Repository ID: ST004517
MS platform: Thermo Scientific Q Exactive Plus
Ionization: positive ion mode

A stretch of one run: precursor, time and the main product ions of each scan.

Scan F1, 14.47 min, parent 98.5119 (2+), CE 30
50.2418[0.16],56.9429[0.33],57.9353[1.00],63.4822[0.17],63.4857[0.19],
68.1112[0.47],68.1152[0.56],71.0528[0.16],72.9376[0.62],81.0699[0.50],
90.9475[0.43]

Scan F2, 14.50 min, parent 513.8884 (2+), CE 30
71.0859[0.40],72.0893[0.06],85.1013[0.49],86.1047[0.06],87.0440[0.37],
89.0597[0.53],97.4225[0.09],99.0804[0.14],99.1169[0.06],101.0598[0.10],
101.0959[0.09],103.0753[0.10],108.0857[0.10],115.0753[0.30],117.0909[1.00],
133.0859[0.42],134.0888[0.06],141.1639[0.08],157.1221[0.09],175.1328[0.50],
177.1120[0.09],193.0493[0.09],233.1745[0.32],237.0754[0.50],291.2167[0.08],
496.3975[0.14],696.4360[0.08],754.4761[0.10]

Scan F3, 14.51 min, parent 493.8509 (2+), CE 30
71.0860[0.13],81.0313[0.47],85.1013[0.14],89.0598[0.19],99.0806[0.11],
115.0754[0.15],117.0909[1.00],157.1032[0.18],175.1329[0.43],186.1238[0.57],
215.1450[0.27],233.1752[0.27],244.1651[0.13],273.1866[0.13],291.2170[0.15],
313.1987[0.11],389.2507[0.23],447.2950[0.13],485.3382[0.10],505.3321[0.11],
563.3752[0.13],621.4153[0.23],679.4589[0.58],680.4644[0.20],737.5018[0.62],
738.5082[0.25],795.5438[0.37],796.5452[0.12]

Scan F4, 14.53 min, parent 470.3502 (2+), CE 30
69.0705[0.04],71.0860[0.72],72.0893[0.06],83.0858[0.05],85.1013[0.77],
86.1046[0.06],87.0441[0.16],89.0597[1.00],90.0630[0.05],99.1168[0.12],
117.0909[0.22],133.0858[0.60],141.1638[0.11],177.1124[0.19],221.1386[0.06],
591.3593[0.21],592.3627[0.07],608.3845[0.26],609.3890[0.05],649.4020[0.09],
666.4278[0.26],667.4291[0.06],724.4695[0.10]

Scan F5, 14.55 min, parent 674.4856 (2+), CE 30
99.0803[0.16],101.0596[0.24],107.0490[0.09],110.0362[0.15],115.0753[0.40],
117.0909[1.00],133.0857[0.38],149.0595[0.11],157.1223[0.10],163.1117[0.22],
175.1328[0.50],177.1120[0.13],193.0493[0.16],233.1744[0.30],267.1225[0.71],
323.1855[0.63],415.1743[0.25],433.1842[0.11],471.2383[0.17],489.2471[0.24],
527.2997[0.28],545.3102[0.54],546.3116[0.10],674.4872[0.14],866.6068[0.10],
924.6461[0.12],982.6871[0.11],1040.7272[0.10]

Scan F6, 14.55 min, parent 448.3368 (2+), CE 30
69.0703[0.05],71.0859[0.80],83.0856[0.04],85.1013[0.74],87.0439[0.14],
89.0597[1.00],97.1010[0.05],99.1166[0.09],102.0671[0.04],117.0910[0.20],
133.0857[0.64],141.1633[0.17],177.1118[0.19],221.1382[0.06],547.3317[0.24],
548.3355[0.07],564.3585[0.22],565.3660[0.05],605.3739[0.11],606.3796[0.06],
622.4011[0.23],623.4021[0.09],680.4418[0.09]

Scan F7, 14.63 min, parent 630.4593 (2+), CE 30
87.0441[0.31],89.0597[0.39],97.0648[0.10],97.4238[0.12],99.0802[0.15],
101.0596[0.19],101.0960[0.06],108.0858[0.05],110.0363[0.06],115.0753[0.38],
117.0909[1.00],118.0942[0.05],133.0858[0.29],157.1226[0.12],159.1384[0.04],
175.1328[0.56],177.1118[0.08],193.0493[0.05],233.1749[0.26],239.1481[0.08],
291.2160[0.11],297.1907[0.08],407.3000[0.06],778.5504[0.07],836.5916[0.11],
894.6361[0.12],952.6790[0.14],1010.7170[0.08]

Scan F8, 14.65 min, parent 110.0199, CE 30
52.1461[0.96],52.8210[1.00],53.8549[0.87]

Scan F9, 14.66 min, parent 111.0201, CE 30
68.8813[1.00],68.8847[0.57],97.4189[0.46],97.4246[0.90]

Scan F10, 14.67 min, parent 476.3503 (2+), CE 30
67.9441[0.06],67.9481[0.08],71.0859[0.07],85.1013[0.09],87.0441[1.00],
89.0596[0.10],97.4214[0.07],99.0803[0.08],101.0959[0.05],108.0857[0.05],
115.0751[0.17],117.0908[0.53],133.0858[0.09],157.1223[0.07],175.1327[0.26],
203.1279[0.06],204.1542[0.04],221.1380[0.04],233.1747[0.21],291.2166[0.06],
407.2970[0.06],644.4563[0.05],702.4913[0.04],760.5369[0.05]

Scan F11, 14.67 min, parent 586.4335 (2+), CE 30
81.0700[0.06],85.1010[0.05],87.0441[0.30],89.0597[0.33],97.0652[0.07],
97.4252[0.10],99.0803[0.11],101.0597[0.25],101.0960[0.10],115.0752[0.33],
117.0908[1.00],133.0857[0.20],157.1223[0.09],175.1328[0.47],177.1118[0.04],
204.1546[0.06],209.1376[0.05],233.1747[0.31],237.0753[0.05],291.2163[0.08],
325.2217[0.04],429.1200[0.05],586.4346[0.06],748.5403[0.05],806.5785[0.08],
864.6145[0.09],865.6255[0.06],922.6627[0.08]

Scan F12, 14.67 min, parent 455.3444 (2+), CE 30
69.0703[0.05],71.0860[0.87],73.0290[0.08],73.0652[0.05],80.0546[0.05],
83.0857[0.05],85.1012[0.89],86.1047[0.07],87.0442[0.20],89.0597[1.00],
90.0627[0.05],99.1166[0.13],101.0596[0.05],117.0910[0.19],133.0858[0.59],
141.1640[0.18],159.3696[0.05],177.1113[0.20],213.1414[0.05],257.1676[0.07],
291.7317[0.09],368.7392[0.05],438.3501[0.06],543.3380[0.10],578.3751[0.05],
619.3854[0.10],636.4136[0.23],694.4515[0.09]

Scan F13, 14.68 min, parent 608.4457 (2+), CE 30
87.0441[0.28],89.0597[0.31],97.0649[0.10],99.0805[0.15],101.0596[0.19],
101.0960[0.08],115.0753[0.48],117.0909[1.00],122.0600[0.13],133.0859[0.20],
157.1227[0.11],174.0582[0.07],175.0614[0.06],175.1328[0.56],176.0537[0.07],
177.1124[0.10],193.0498[0.07],195.1224[0.07],233.1750[0.28],237.0753[0.11],
291.2175[0.08],311.2076[0.07],349.2577[0.07],734.5277[0.06],792.5613[0.09],
850.6067[0.10],908.6608[0.11],966.6799[0.08]

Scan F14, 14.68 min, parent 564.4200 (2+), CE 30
87.0442[0.23],89.0598[0.22],97.4229[0.10],99.0805[0.09],100.1120[0.07],
101.0597[0.18],101.0960[0.08],115.0754[0.24],117.0910[1.00],118.0945[0.05],
133.0862[0.06],157.1227[0.06],175.1329[0.47],233.1754[0.24],241.6881[0.05],
264.2684[0.32],282.2791[0.05],291.2170[0.08],407.3000[0.05],546.5233[0.11],
820.5924[0.09],878.6340[0.07]

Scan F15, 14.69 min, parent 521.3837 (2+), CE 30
73.0652[0.07],80.0549[0.06],85.1013[0.90],87.0440[0.33],89.0597[1.00],
97.1009[0.05],97.4221[0.10],99.1167[0.10],100.1121[0.08],115.0753[0.08],
117.0909[0.45],131.0705[0.08],133.0857[0.58],141.1638[0.22],175.0970[0.05],
175.1318[0.07],177.1122[0.20],257.2483[0.06],298.7399[0.06],675.4262[0.04],
693.4273[0.12],710.4515[0.28],711.4553[0.12],751.4694[0.09],768.4955[0.33],
769.4951[0.08],826.5298[0.11],827.5389[0.08]

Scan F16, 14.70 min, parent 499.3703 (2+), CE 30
71.0859[0.70],73.0289[0.08],83.0856[0.07],85.1012[0.80],86.1046[0.06],
87.0440[0.27],89.0596[1.00],90.0629[0.04],97.4250[0.07],99.1166[0.09],
103.0753[0.04],117.0908[0.22],124.0804[0.05],131.0703[0.05],133.0856[0.49],
141.1635[0.17],177.1121[0.15],257.2473[0.04],649.4006[0.10],666.4257[0.21],
667.4253[0.07],707.4507[0.05],724.4677[0.21],725.4692[0.06],782.5073[0.09]

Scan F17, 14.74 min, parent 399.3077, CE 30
68.0991[0.01],399.3076[1.00]

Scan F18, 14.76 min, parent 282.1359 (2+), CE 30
97.4205[0.09],97.4273[0.07],221.6105[0.05],222.1149[0.30],222.6176[0.14],
226.0993[0.05],229.1227[0.10],229.6245[0.04],231.1207[0.12],231.6221[0.04],
233.6114[0.05],241.1228[0.64],241.6245[0.21],242.1299[0.16],242.6315[0.06],
243.1192[0.22],243.6219[0.10],250.1286[0.08],252.1255[1.00],252.6272[0.33],
264.1261[0.24],264.6256[0.06],282.1358[0.10]

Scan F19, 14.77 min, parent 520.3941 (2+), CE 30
87.0440[0.14],92.4647[0.05],97.4233[0.11],99.0804[0.14],100.1122[0.07],
101.0596[0.07],115.0753[0.20],117.0909[1.00],175.1330[0.41],193.7194[0.05],
230.4501[0.08],233.1751[0.35],262.1935[0.08],291.2162[0.14],291.4356[0.07],
367.2667[0.08],396.4376[0.06],407.2961[0.06],504.3557[0.07],790.5789[0.10]

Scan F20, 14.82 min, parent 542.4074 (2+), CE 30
85.1013[0.06],87.0441[0.31],89.0597[0.16],97.0647[0.06],99.0803[0.13],
101.0597[0.12],101.0960[0.08],103.0748[0.06],108.0856[0.11],114.0662[0.05],
115.0753[0.33],117.0908[1.00],118.0940[0.06],133.0857[0.15],157.1221[0.07],
159.1382[0.07],175.1328[0.63],204.1539[0.13],212.6665[0.06],233.1747[0.37],
256.2626[0.08],262.1956[0.05],270.2794[0.06],291.2163[0.17],349.2576[0.11],
407.3008[0.07],524.5052[0.23],533.8855[0.05]

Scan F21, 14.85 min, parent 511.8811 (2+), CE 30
71.0859[0.18],79.0647[0.07],85.1012[0.21],87.0440[0.40],89.0598[0.28],
97.0645[0.06],99.0805[0.14],101.0598[0.15],101.0957[0.07],108.0855[0.19],
115.0753[0.29],117.0909[1.00],133.0857[0.21],137.1065[0.10],146.1122[0.07],
175.1328[0.62],176.1357[0.07],177.1122[0.06],233.1742[0.27],233.6763[0.07],
256.2623[0.07],291.2162[0.13],327.2018[0.07],349.2572[0.08],367.2702[0.06],
495.3862[0.11],601.3784[0.05],771.5919[0.05]

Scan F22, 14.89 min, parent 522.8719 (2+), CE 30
81.0313[0.42],97.4235[0.23],99.0803[0.12],115.0752[0.34],117.0909[1.00],
157.1034[0.21],175.1328[0.41],186.1238[0.60],186.6255[0.11],215.1450[0.36],
233.1747[0.24],244.1652[0.31],273.1868[0.23],291.2169[0.12],313.1972[0.13],
331.2080[0.14],389.2504[0.30],447.2928[0.25],505.3336[0.25],563.3752[0.11],
621.4156[0.15],679.4573[0.33],737.5019[0.53],738.5074[0.19],795.5426[0.47],
796.5425[0.20],853.5918[0.26],854.5809[0.15]

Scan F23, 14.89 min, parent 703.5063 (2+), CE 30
97.0646[0.10],97.4245[0.12],99.0804[0.16],101.0595[0.14],101.0960[0.05],
108.0856[0.07],110.0362[0.26],115.0752[0.38],117.0909[1.00],131.0702[0.05],
133.0859[0.45],149.0231[0.11],157.1227[0.11],159.1376[0.05],175.1326[0.47],
177.1113[0.18],193.0496[0.16],206.0571[0.09],233.1744[0.21],237.0759[0.10],
281.1020[0.07],291.2160[0.05],325.1291[0.06],327.2010[0.09],866.5976[0.05],
924.6458[0.06],982.6830[0.06],1040.7214[0.08]

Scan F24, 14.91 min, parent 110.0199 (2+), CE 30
67.8747[0.44],67.8788[1.00],70.7565[0.17],86.9469[0.16],87.8763[0.17],
97.4200[0.29],97.4264[0.45],98.3398[0.21],174.1854[0.18]

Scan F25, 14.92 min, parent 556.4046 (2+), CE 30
85.1012[0.12],87.0440[0.26],89.0597[0.19],97.0646[0.05],97.4257[0.09],
99.0802[0.07],101.0595[0.05],101.0958[0.08],108.0856[0.10],115.0752[0.23],
117.0909[0.70],131.0702[0.26],132.1017[0.09],133.0856[0.12],146.1177[0.08],
157.1224[0.13],175.1329[0.39],177.1129[0.05],233.1739[0.21],270.7077[0.04],
283.2631[1.00],284.2672[0.06],291.2161[0.11],300.2893[0.75],318.3026[0.04],
349.2589[0.04],494.4921[0.06],771.7655[0.04]

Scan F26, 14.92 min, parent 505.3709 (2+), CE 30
87.0440[1.00],97.4216[0.13],97.4283[0.06],99.0804[0.08],101.0594[0.12],
101.0958[0.05],115.0750[0.14],117.0908[0.84],157.1220[0.06],175.1327[0.41],
203.1269[0.05],221.1379[0.05],233.1749[0.26],291.2162[0.08],349.2576[0.07],
448.4766[0.04],702.4959[0.10],760.5374[0.11],761.5388[0.06],818.5791[0.06]

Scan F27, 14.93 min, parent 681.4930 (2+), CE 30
110.0362[0.05],115.0753[0.11],117.0909[0.26],119.0854[1.00],133.0857[0.08],
175.1326[0.12],233.1743[0.06],440.2063[0.05],495.2628[0.04],496.2685[0.08],
552.3328[0.06],608.3958[0.05],664.4562[0.12]

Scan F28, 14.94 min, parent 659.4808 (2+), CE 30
97.0647[0.06],97.4245[0.09],99.0804[0.17],101.0596[0.09],101.0960[0.07],
108.0854[0.04],110.0359[0.11],115.0753[0.45],117.0909[1.00],118.0942[0.05],
133.0858[0.37],157.1225[0.17],175.1328[0.50],177.1117[0.12],193.0492[0.08],
206.0567[0.06],233.1750[0.28],237.0759[0.06],239.1489[0.08],291.2165[0.10],
297.1906[0.06],355.2312[0.05],659.4847[0.15],778.5567[0.05],952.6715[0.10],
1010.7083[0.08],1011.7177[0.05],1068.7532[0.07]

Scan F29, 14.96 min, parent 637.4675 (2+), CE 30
89.0598[0.17],97.0646[0.04],99.0804[0.12],101.0596[0.14],101.0962[0.05],
110.0361[0.09],115.0755[0.38],117.0909[1.00],118.0945[0.05],133.0854[0.18],
157.1225[0.08],175.1327[0.51],177.1117[0.07],233.1754[0.19],291.2166[0.13],
349.2580[0.05],407.2991[0.05],628.9540[0.04],637.4736[0.08],676.4827[0.05],
792.5604[0.08],850.5999[0.04],908.6510[0.11],966.6889[0.11],967.6940[0.06],
1024.7419[0.06]

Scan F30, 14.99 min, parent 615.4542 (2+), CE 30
85.1014[0.06],87.0441[0.24],89.0598[0.22],97.0644[0.10],97.4220[0.15],
97.4279[0.08],99.0802[0.16],101.0597[0.10],101.0959[0.06],108.0855[0.06],
115.0751[0.29],116.0778[0.05],117.0909[1.00],133.0858[0.17],157.1223[0.12],
175.1328[0.43],176.1363[0.08],177.1124[0.05],221.1380[0.05],233.1755[0.27],
291.2166[0.11],349.2571[0.07],407.2993[0.08],606.9407[0.07],864.6127[0.11],
922.6705[0.07],923.6629[0.06],980.7027[0.08]

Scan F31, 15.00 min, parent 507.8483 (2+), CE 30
71.0863[0.06],81.0314[0.22],85.1015[0.06],87.0442[1.00],89.0598[0.08],
115.0752[0.14],117.0907[0.28],157.1023[0.06],175.1333[0.08],186.1230[0.08],
186.6250[0.06],200.1213[0.20],244.1641[0.07],258.1626[0.08],279.1800[0.07],
389.2502[0.08],447.2957[0.08],475.2910[0.06],505.3373[0.07],661.4528[0.06],
679.4630[0.12],707.4495[0.10],737.4990[0.09],738.4980[0.06],765.5007[0.11],
771.4244[0.08],795.5325[0.07],823.5264[0.08]

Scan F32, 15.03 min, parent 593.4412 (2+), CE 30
86.9177[0.04],87.0441[0.19],89.0598[0.11],96.5909[0.04],97.0646[0.05],
97.4228[0.07],99.0802[0.12],101.0597[0.13],101.0962[0.05],108.0852[0.06],
115.0753[0.32],115.5692[0.04],117.0910[1.00],157.1221[0.12],164.8202[0.04],
175.1329[0.55],204.1544[0.04],233.1749[0.31],233.5955[0.05],241.6877[0.06],
291.2151[0.09],324.4674[0.05],326.9467[0.05],465.3395[0.05],762.5444[0.05],
878.6375[0.09],936.6767[0.06],994.7199[0.08]

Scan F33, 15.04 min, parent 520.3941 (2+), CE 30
81.0701[0.07],87.0441[0.63],97.0648[0.13],99.0805[0.25],101.0960[0.17],
108.0857[0.29],115.0752[0.64],117.0910[1.00],118.0944[0.06],137.1069[0.08],
146.1118[0.07],157.1226[0.23],166.1279[0.08],175.1328[0.71],204.1539[0.19],
233.1750[0.56],233.6770[0.07],241.6879[0.08],251.1853[0.10],262.1958[0.26],
270.7079[0.06],291.2161[0.22],309.2275[0.07],349.2584[0.11],367.2684[0.06],
407.2993[0.10],503.3690[0.08],511.8786[0.07]

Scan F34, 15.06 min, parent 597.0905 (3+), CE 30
124.1563[0.12],131.0703[0.16],133.0860[1.00],175.1332[0.87],176.1367[0.18],
177.1121[0.52],199.1261[0.16],204.1541[0.14],233.1745[0.61],237.0754[0.45],
248.6869[0.16],264.0226[0.15],270.7063[0.12],277.8514[0.14],291.2186[0.25],
505.0197[0.15],553.9934[0.15],635.3861[0.31],710.4579[0.29],769.5001[0.20],
826.5345[0.18]

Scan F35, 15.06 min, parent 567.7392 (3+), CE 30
117.0912[0.97],133.0860[1.00],175.1333[0.84],177.1123[0.32],233.1747[0.34],
264.2686[0.30],680.4506[0.25],770.4299[0.24],1017.2211[0.20]

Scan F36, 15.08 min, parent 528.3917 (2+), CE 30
83.0857[0.12],85.1014[0.80],87.0441[0.34],89.0598[1.00],97.4259[0.49],
99.0804[0.12],99.1170[0.13],101.0594[0.21],115.0752[0.19],117.0912[0.35],
133.0860[0.51],141.1647[0.13],173.5889[0.10],177.1123[0.14],177.4671[0.09],
230.6095[0.11],241.3602[0.11],280.1407[0.09],524.1852[0.10],528.3840[0.11],
530.1904[0.10],666.4296[0.15],724.4697[0.23],782.5067[0.20],919.6977[0.13],
948.9660[0.10]

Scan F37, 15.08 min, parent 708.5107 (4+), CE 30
206.0574[0.12],233.1747[0.09],237.0761[0.08],281.1024[0.08],302.0791[0.05],
369.1533[0.04],383.1396[0.11],439.2024[0.39],495.2660[1.00],496.2691[0.12],
551.3282[0.75],552.3281[0.05],607.3912[0.65],608.3959[0.10],663.4541[0.98],
664.4570[0.14],708.5127[0.73]

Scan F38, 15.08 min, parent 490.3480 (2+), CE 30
87.0441[1.00],99.0799[0.07],101.0596[0.09],103.0673[0.05],107.8436[0.05],
113.7170[0.05],115.0756[0.15],115.4519[0.05],117.0908[0.18],133.4193[0.05],
157.1215[0.06],175.1334[0.08],203.1276[0.07],211.5566[0.05],221.1363[0.06],
615.6125[0.05],771.3514[0.06]

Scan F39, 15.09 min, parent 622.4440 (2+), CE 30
87.0441[1.00],89.0598[0.26],97.4249[0.18],99.0805[0.07],99.2247[0.04],
101.0597[0.14],110.0360[0.08],115.0752[0.22],117.0909[0.42],131.0694[0.05],
133.0858[0.16],157.1230[0.05],175.1328[0.17],177.1122[0.05],193.0496[0.08],
203.1271[0.10],233.1746[0.13],266.4536[0.04],281.1028[0.07],344.3168[0.07],
459.1170[0.04],611.1393[0.04],771.8315[0.04],772.0491[0.06],908.6476[0.06]

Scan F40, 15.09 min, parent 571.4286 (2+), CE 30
82.9739[0.05],85.1017[0.05],87.0443[0.37],89.0599[0.14],97.9309[0.05],
99.0804[0.12],101.0596[0.19],101.0963[0.08],115.0755[0.37],116.8572[0.06],
117.0910[1.00],133.0856[0.17],152.9522[0.05],157.1225[0.07],175.1329[0.59],
190.2399[0.05],212.6662[0.06],233.1753[0.33],291.2160[0.11],341.8181[0.06],
349.2552[0.06],368.2697[0.06],420.6245[0.06],771.5555[0.07],776.5831[0.07],
1119.2982[0.08]

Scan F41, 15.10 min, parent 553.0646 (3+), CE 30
115.0751[0.52],117.0911[1.00],131.2807[0.11],133.0858[0.66],134.7405[0.10],
157.1226[0.13],175.1329[0.71],177.1121[0.30],233.1749[0.25],283.1743[0.14],
293.1559[0.12],328.0849[0.12],438.7827[0.13],440.2056[0.42],463.7175[0.12],
476.4935[0.14],496.2694[0.68],503.3052[0.22],550.2061[0.13],771.5926[0.18],
810.5372[0.13],1191.0663[0.14],1270.7776[0.15]

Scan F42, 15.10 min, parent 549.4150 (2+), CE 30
83.9731[0.05],87.0442[0.27],95.9565[0.05],97.4211[0.18],99.0801[0.11],
101.0598[0.35],101.0961[0.09],108.0857[0.09],115.0753[0.34],117.0909[1.00],
118.0942[0.06],133.0856[0.05],149.4197[0.05],157.1225[0.06],167.7061[0.05],
175.1327[0.53],204.1535[0.10],233.1751[0.31],233.6761[0.06],241.6893[0.08],
264.2701[0.12],291.2159[0.12],299.7310[0.06],349.2585[0.07],357.4454[0.05],
367.2663[0.05],407.3002[0.06]

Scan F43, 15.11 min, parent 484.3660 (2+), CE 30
71.0860[0.70],73.0286[0.12],81.0950[0.05],85.1012[0.99],87.0440[0.26],
89.0597[1.00],99.1168[0.13],101.0593[0.06],117.0912[0.31],118.1100[0.06],
133.0859[0.54],141.1636[0.16],146.2250[0.05],177.1121[0.18],182.1519[0.05],
301.3825[0.05],327.7577[0.06],367.6963[0.07],561.3457[0.15],578.3734[0.19],
619.3925[0.09],636.4134[0.17],637.4153[0.07],694.4588[0.19],697.3004[0.06],
699.0861[0.06]

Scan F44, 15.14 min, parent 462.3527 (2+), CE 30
70.6582[0.08],70.7646[0.07],71.0860[1.00],83.0858[0.08],85.1014[1.00],
87.0442[0.27],89.0597[0.88],99.1164[0.11],117.0909[0.30],133.0861[0.49],
141.1635[0.15],177.1120[0.17],188.4892[0.09],227.1886[0.08],238.1762[0.08],
472.9607[0.09],496.5391[0.09],517.3203[0.23],526.9470[0.08],534.3433[0.16],
541.3987[0.07],575.3635[0.15],592.3889[0.29],650.4309[0.23],651.4310[0.09],
678.5791[0.08],733.0237[0.08],771.5372[0.10]

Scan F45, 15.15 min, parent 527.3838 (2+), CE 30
73.0652[0.15],77.0670[0.15],87.0441[0.44],89.0598[0.37],97.4228[0.41],
99.0802[0.30],101.0597[0.38],101.0956[0.12],108.0856[0.14],115.0752[0.88],
117.0909[1.00],133.0862[0.22],137.1068[0.14],152.0476[0.13],157.1219[0.19],
158.1597[0.11],175.1330[0.48],195.1213[0.11],204.1540[0.14],215.7290[0.14],
233.1754[0.38],236.7717[0.13],251.8620[0.12],267.9396[0.11],513.5416[0.13],
656.2490[0.13],771.5648[0.16]

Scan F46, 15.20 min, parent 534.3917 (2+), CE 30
79.2794[0.06],87.0441[0.90],93.6425[0.06],99.0806[0.12],101.0596[1.00],
108.0856[0.06],115.0753[0.34],117.0908[0.85],133.0854[0.06],157.1220[0.10],
159.1380[0.07],175.1326[0.42],233.1744[0.23],256.2643[0.09],257.5234[0.06],
274.8737[0.06],291.2160[0.12],291.3360[0.07],349.2599[0.08],465.3401[0.06],
486.4805[0.07],702.4986[0.07],760.5352[0.10],771.4211[0.07],818.5882[0.13],
819.5726[0.07],824.5080[0.06],876.6144[0.08]

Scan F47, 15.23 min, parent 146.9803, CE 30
64.9277[0.24],80.7080[0.04],97.4192[0.07],97.4259[0.16],123.9642[1.00],
146.9803[0.19]

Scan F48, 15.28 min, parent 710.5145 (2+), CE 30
99.0805[0.16],101.0597[0.17],101.0962[0.11],110.0360[0.28],115.0752[0.55],
116.0783[0.08],117.0909[1.00],133.0857[0.38],149.0241[0.07],157.1224[0.14],
175.1328[0.71],177.1121[0.20],193.0493[0.16],206.0573[0.14],221.1385[0.08],
233.1751[0.34],237.0763[0.17],281.1035[0.07],283.1737[0.08],291.2182[0.13],
325.1304[0.08],349.2571[0.07],457.3017[0.06],665.4568[0.07],710.5112[0.47],
938.6640[0.12],996.6915[0.15],1054.7404[0.09]

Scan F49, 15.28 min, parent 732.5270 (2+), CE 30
101.0597[0.13],105.9411[0.07],110.0366[0.31],115.0754[0.57],117.0910[1.00],
131.0701[0.11],133.0861[0.55],149.0234[0.09],157.1222[0.18],173.1168[0.08],
175.1326[0.66],177.1122[0.07],193.0496[0.18],206.0575[0.18],233.1747[0.30],
237.0755[0.13],281.1018[0.09],291.2163[0.13],327.2006[0.09],378.3145[0.08],
518.3484[0.07],621.8062[0.07],914.5528[0.08],924.6604[0.10],1040.7288[0.15],
1098.7834[0.09],1133.2687[0.07],1393.0901[0.08]

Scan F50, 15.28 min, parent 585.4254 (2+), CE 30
87.0442[0.29],89.0598[0.09],97.0648[0.10],97.4195[0.07],97.4250[0.24],
99.0804[0.21],101.0961[0.16],108.0859[0.14],115.0752[0.41],117.0909[1.00],
118.0944[0.11],131.0702[0.27],133.0855[0.07],137.1064[0.09],157.1224[0.16],
175.1330[0.68],233.1748[0.38],241.6881[0.10],262.1921[0.06],270.7093[0.07],
291.2160[0.21],338.6811[0.07],349.2603[0.11],589.2784[0.07],804.5543[0.07],
838.1284[0.07],938.5298[0.08],1053.4695[0.07]

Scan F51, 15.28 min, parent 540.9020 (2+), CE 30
81.0703[0.05],85.1013[0.10],87.0441[0.43],89.0598[0.12],99.0802[0.21],
101.0958[0.14],108.0857[0.21],115.0753[0.40],117.0909[1.00],133.0856[0.11],
137.1065[0.10],157.1225[0.12],166.1278[0.10],175.1327[0.64],195.1480[0.05],
204.1548[0.17],204.6553[0.05],233.1747[0.42],233.6754[0.04],256.2640[0.06],
262.1950[0.06],291.2166[0.13],309.2253[0.04],327.2010[0.09],349.2574[0.09],
367.2671[0.05],407.2995[0.07],523.4191[0.05]
